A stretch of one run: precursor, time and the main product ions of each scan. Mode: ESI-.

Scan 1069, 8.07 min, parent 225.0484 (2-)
137.0343,100; 182.1004,25; 152.0449,11; 107.0363,4

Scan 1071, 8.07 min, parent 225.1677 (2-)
137.0343,100; 182.1003,21; 152.0446,10

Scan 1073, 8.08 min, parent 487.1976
225.1060,100; 68.8264,28; 156.7566,27; 94.4808,26

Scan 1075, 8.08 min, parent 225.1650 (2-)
137.0343,100; 182.1001,26; 152.0450,10

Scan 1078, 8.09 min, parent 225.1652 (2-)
137.0343,100; 182.1003,22; 152.0451,10; 107.0360,6

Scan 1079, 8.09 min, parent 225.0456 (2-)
137.0342,100; 182.1003,28; 152.0447,10

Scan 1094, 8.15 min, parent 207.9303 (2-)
103.9187,100; 87.9239,80; 179.9347,21; 123.9448,19; 105.9344,16; 118.9419,10; 104.9266,8; 81.0176,7; 165.0662,7; 150.6357,7; 151.2765,6; 106.9424,6; 110.9366,6

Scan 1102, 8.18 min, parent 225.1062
225.1064,100; 137.0343,38; 152.0450,19; 182.1002,16; 152.0567,2; 122.0231,2; 107.0361,2; 207.0961,2

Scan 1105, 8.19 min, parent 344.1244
344.1241,100; 286.0829,17; 137.0340,12; 152.0453,12; 191.0704,11; 147.0798,6; 149.0597,3; 123.0437,3; 122.0235,3; 194.0560,3; 178.0238,2; 123.0798,2; 149.0473,2; 66.0277,2

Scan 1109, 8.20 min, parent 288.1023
61.9870,100

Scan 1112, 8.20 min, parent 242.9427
174.9548,100; 146.9597,69; 118.9646,5

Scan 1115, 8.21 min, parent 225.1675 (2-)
137.0343,100; 152.0451,49; 182.1001,35; 122.0232,6; 152.0570,6; 107.0359,6; 150.0185,5; 207.0954,4

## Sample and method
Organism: Homo sapiens
MS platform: Thermo Q Exactive HF hybrid Orbitrap
Run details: clinical group: no peanut allergy; material: stool; time: mid-childhood; method: reversed phase C18, negative mode, targeted PRM, derivatized SCFA; chromatography: Reversed phase; Acquity BEH C18 (150 x 2mm, 1.7um); treatment: control_mid-childhood
Study: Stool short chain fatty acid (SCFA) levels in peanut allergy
